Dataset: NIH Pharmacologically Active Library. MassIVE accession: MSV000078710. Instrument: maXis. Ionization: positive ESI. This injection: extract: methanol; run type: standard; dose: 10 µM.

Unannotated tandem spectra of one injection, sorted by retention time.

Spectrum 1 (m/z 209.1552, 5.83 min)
dominant [> 20 %]: 165.063 145.056 109.098 155.071 143.087 194.125 182.089 192.106 133.136 183.084

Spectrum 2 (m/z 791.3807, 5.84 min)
dominant [> 20 %]: 407.183 133.067 447.696 207.027 219.171 436.856
intermediate [5–20 %]: 235.190 355.145 232.931 418.797

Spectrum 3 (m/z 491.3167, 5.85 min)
dominant [> 20 %]: 257.152 272.152
intermediate [5–20 %]: 215.145 235.169 258.149 382.234 281.139 256.034 275.162 259.150

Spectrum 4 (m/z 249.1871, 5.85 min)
dominant [> 20 %]: 193.119 137.060 161.111 107.087 145.089 193.059 134.980 204.171 152.036 174.100

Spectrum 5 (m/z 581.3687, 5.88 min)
dominant [> 20 %]: 581.367 341.946
intermediate [5–20 %]: 297.242 346.125 269.179 377.092 308.156 340.902 204.137 301.139

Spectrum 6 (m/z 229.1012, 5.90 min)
dominant [> 20 %]: 171.096 146.088 180.946 105.070 197.112 189.103 206.055 103.056 131.071 119.040

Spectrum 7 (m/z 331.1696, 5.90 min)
dominant [> 20 %]: 219.041 121.064 187.018 149.097
intermediate [5–20 %]: 243.083 91.055 185.944 181.086 151.071 241.294

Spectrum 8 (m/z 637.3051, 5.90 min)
dominant [> 20 %]: 353.151 354.152
intermediate [5–20 %]: 413.746 271.096 280.179 343.221 311.277 232.221 202.041 292.100

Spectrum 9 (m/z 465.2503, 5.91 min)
dominant [> 20 %]: 465.247
intermediate [5–20 %]: 381.103 172.959 291.152 317.119 183.089 353.156 284.960 331.222 174.042

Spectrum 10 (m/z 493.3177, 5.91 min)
dominant [> 20 %]: 493.313
intermediate [5–20 %]: 171.059 362.264 307.147 292.083 326.264 384.174 302.301 262.140 363.212

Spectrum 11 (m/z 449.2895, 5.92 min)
dominant [> 20 %]: 449.286
intermediate [5–20 %]: 315.901 187.056 143.092 144.020 134.070 147.086 245.062 208.034 405.152

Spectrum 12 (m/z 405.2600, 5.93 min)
dominant [> 20 %]: 405.258 297.081 165.869 294.110 171.067 153.069
intermediate [5–20 %]: 133.071 255.153 315.123 120.063

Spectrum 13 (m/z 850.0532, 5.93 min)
dominant [> 20 %]: 808.007 256.965 211.143 240.041 543.956 310.905 691.973 234.928 151.003 155.978

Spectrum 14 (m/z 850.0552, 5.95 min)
dominant [> 20 %]: 807.997 359.953 675.771 356.796 812.848 545.135 319.018 173.989 676.987 728.966

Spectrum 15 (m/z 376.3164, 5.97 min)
dominant [> 20 %]: 311.297 368.347 123.119 263.201 199.000 103.092 96.950 174.066 99.041 108.080

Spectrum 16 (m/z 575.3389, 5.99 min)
dominant [> 20 %]: 299.161 300.163 277.179
intermediate [5–20 %]: 317.170 278.181 316.157 321.158 235.169 162.095 351.153

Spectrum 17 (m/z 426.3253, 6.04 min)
dominant [> 20 %]: 145.051 368.359 311.290 128.103 202.104 143.094 217.081 201.007 233.010 242.926

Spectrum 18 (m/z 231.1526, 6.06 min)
dominant [> 20 %]: 145.072 189.097 119.064 146.086 118.076 144.086 159.091 151.037 231.152 157.097

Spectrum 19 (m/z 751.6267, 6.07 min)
dominant [> 20 %]: 368.349 751.621 651.520 369.342 102.093 366.344 392.868 703.354 225.880 498.479

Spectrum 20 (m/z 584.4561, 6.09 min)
dominant [> 20 %]: 340.323 283.262 341.325 366.334 218.920 180.080 307.262 97.988 123.115 73.001

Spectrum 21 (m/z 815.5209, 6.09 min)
dominant [> 20 %]: 186.101 729.397 217.066 398.322 249.026 463.234 533.277 627.742 494.195 567.294

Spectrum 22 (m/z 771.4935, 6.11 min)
dominant [> 20 %]: 686.382 199.104 507.284 227.117 135.008 685.357 92.065 287.155 306.171 456.732

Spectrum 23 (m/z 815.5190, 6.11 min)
dominant [> 20 %]: 815.513 441.038 535.448 729.450 288.905 715.988 266.950 502.227 345.144 232.931

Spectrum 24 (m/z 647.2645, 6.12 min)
dominant [> 20 %]: 335.123
intermediate [5–20 %]: 302.139 645.721 226.949 289.964 450.708 403.339 484.146 327.221 294.865

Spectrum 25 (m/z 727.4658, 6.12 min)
dominant [> 20 %]: 727.460
intermediate [5–20 %]: 287.151 641.354 121.061 305.917 642.352 217.075 724.647 498.349 111.040

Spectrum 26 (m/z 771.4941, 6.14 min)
dominant [> 20 %]: 771.484 301.138 170.952 259.119 297.080 401.678 297.132
intermediate [5–20 %]: 468.349 685.402 132.987

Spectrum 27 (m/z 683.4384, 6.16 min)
dominant [> 20 %]: 683.434
intermediate [5–20 %]: 405.144 419.217 199.095 435.208 224.987 681.692 243.156 661.771 133.071

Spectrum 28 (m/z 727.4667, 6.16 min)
dominant [> 20 %]: 463.234 356.409 331.168 627.349 171.059 272.146 586.443 232.980 183.092 234.962

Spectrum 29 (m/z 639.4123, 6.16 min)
dominant [> 20 %]: 639.408
intermediate [5–20 %]: 301.141 199.091 553.300 273.109 279.048
minor [≤ 5 %]: 297.070 524.220 554.298 177.207

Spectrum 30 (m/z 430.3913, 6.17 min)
dominant [> 20 %]: 311.293 325.333 312.300 427.189 278.872 150.136 327.221 70.896 175.017 416.312

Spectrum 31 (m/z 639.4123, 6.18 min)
dominant [> 20 %]: 639.406
intermediate [5–20 %]: 303.148 200.102 287.148
minor [≤ 5 %]: 359.246 186.085 301.137 171.080 142.060 274.116

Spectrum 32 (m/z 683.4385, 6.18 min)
dominant [> 20 %]: 683.432
intermediate [5–20 %]: 504.223 424.269 490.261 595.739 375.200 312.296 419.226 300.290 597.309

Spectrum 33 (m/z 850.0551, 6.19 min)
dominant [> 20 %]: 808.001 809.046 589.725 808.985 303.069 520.211 657.942 359.931 825.700 216.946

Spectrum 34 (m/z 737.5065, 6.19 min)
dominant [> 20 %]: 737.508 373.183 235.120 301.149 333.229 234.096 609.393 398.465 405.181 160.087

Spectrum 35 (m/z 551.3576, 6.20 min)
dominant [> 20 %]: 551.354
intermediate [5–20 %]: 465.241 466.229 127.038 199.094 198.002 171.056 466.277 297.932 297.280

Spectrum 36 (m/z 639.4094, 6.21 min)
dominant [> 20 %]: 639.414
intermediate [5–20 %]: 242.961 459.463 380.765 635.420 363.189 362.298 270.864 55.076 307.142

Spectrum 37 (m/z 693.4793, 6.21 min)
dominant [> 20 %]: 693.474
intermediate [5–20 %]: 301.135 664.108 403.831 493.063 133.081 361.235 150.028 512.281 246.004

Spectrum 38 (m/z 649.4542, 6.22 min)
dominant [> 20 %]: 649.446
intermediate [5–20 %]: 497.688
minor [≤ 5 %]: 596.711 388.199 408.987 518.177 520.749 235.973 440.917 371.160

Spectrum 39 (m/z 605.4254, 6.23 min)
dominant [> 20 %]: 605.422
intermediate [5–20 %]: 315.188 459.485 306.687 299.074 437.228 239.881 446.952 472.316 517.330

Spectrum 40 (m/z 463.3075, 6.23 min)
dominant [> 20 %]: 363.178 227.952 183.100 295.033 161.022 201.029 222.264 130.027 421.204 315.197

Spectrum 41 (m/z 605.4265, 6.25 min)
dominant [> 20 %]: 605.422 315.193
intermediate [5–20 %]: 219.174 316.188 222.917 424.892 312.685 176.027 488.983 438.249

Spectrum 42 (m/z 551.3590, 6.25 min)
dominant [> 20 %]: 551.352 315.195 186.093 200.110 131.863 396.822 140.962 330.947 157.891
intermediate [5–20 %]: 235.166

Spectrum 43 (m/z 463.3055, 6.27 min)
dominant [> 20 %]: 463.301
intermediate [5–20 %]: 95.092 350.199 347.125 442.435 251.955 150.087 144.039 340.329 363.291

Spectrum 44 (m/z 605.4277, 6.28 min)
dominant [> 20 %]: 605.422 397.017 325.057 158.975 432.814 574.880 375.256 377.011 132.992 271.158

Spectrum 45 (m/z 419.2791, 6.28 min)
dominant [> 20 %]: 419.277 163.031 229.137 313.207 210.060 340.373 206.999 160.082 339.235 363.716

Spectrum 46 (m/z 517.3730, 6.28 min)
dominant [> 20 %]: 517.369
intermediate [5–20 %]: 357.251 287.155 339.184 349.082 183.062 293.974 422.266 190.117 502.352

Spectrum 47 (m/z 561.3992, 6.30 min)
dominant [> 20 %]: 561.397
intermediate [5–20 %]: 371.167 521.371 347.938 401.315 337.094 487.291 541.419 559.673 127.109

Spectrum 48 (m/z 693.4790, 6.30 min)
dominant [> 20 %]: 693.477
intermediate [5–20 %]: 672.370 302.847 514.658 158.908 216.919 640.925 437.114 636.338 70.031

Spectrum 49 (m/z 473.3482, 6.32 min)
dominant [> 20 %]: 405.428 310.133 292.100 106.047 305.138 81.094 203.109 217.967 182.091 368.939

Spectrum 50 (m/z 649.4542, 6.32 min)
dominant [> 20 %]: 649.450
intermediate [5–20 %]: 578.867 398.878 529.240 133.981 154.075 343.969 520.017 365.156 451.042

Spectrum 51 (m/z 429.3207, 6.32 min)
dominant [> 20 %]: 429.318 407.265
intermediate [5–20 %]: 291.087 309.166 195.105 158.970 145.070 140.148 360.210 137.078

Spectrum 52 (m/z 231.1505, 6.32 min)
dominant [> 20 %]: 216.140 217.143 174.084 187.098 202.125 111.914 145.927 117.057 145.078 156.085

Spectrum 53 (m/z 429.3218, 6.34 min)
dominant [> 20 %]: 429.316
intermediate [5–20 %]: 161.133 202.114 274.950 216.146 311.326 401.180 407.752 314.915 228.187

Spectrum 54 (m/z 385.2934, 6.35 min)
dominant [> 20 %]: 385.293 277.027 206.109 365.122 134.971 209.115 296.148 325.298 311.293 236.202

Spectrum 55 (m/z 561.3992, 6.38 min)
dominant [> 20 %]: 561.395
intermediate [5–20 %]: 105.050 294.151 526.816 161.060 163.041 325.204 493.129 558.356 559.476

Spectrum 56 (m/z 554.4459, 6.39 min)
dominant [> 20 %]: 340.318 283.262 341.326 284.267 102.094
intermediate [5–20 %]: 554.440 411.470 133.074 123.115 429.116

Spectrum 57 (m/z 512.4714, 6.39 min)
dominant [> 20 %]: 368.351 369.360 312.296 326.771 311.297 129.099 233.153 91.056 208.131 340.358

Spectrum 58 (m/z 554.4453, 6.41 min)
dominant [> 20 %]: 340.320 283.263 341.325 123.116 551.353
intermediate [5–20 %]: 68.027 52.928 376.848 480.339 332.288

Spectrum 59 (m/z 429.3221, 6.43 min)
dominant [> 20 %]: 222.023 311.296 249.114 197.235 185.079 375.305 193.029 238.901 178.976 189.023

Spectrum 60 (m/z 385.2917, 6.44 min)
dominant [> 20 %]: 385.292 232.934 383.198
intermediate [5–20 %]: 226.168 140.953 122.983 202.160 316.205 185.117 312.310
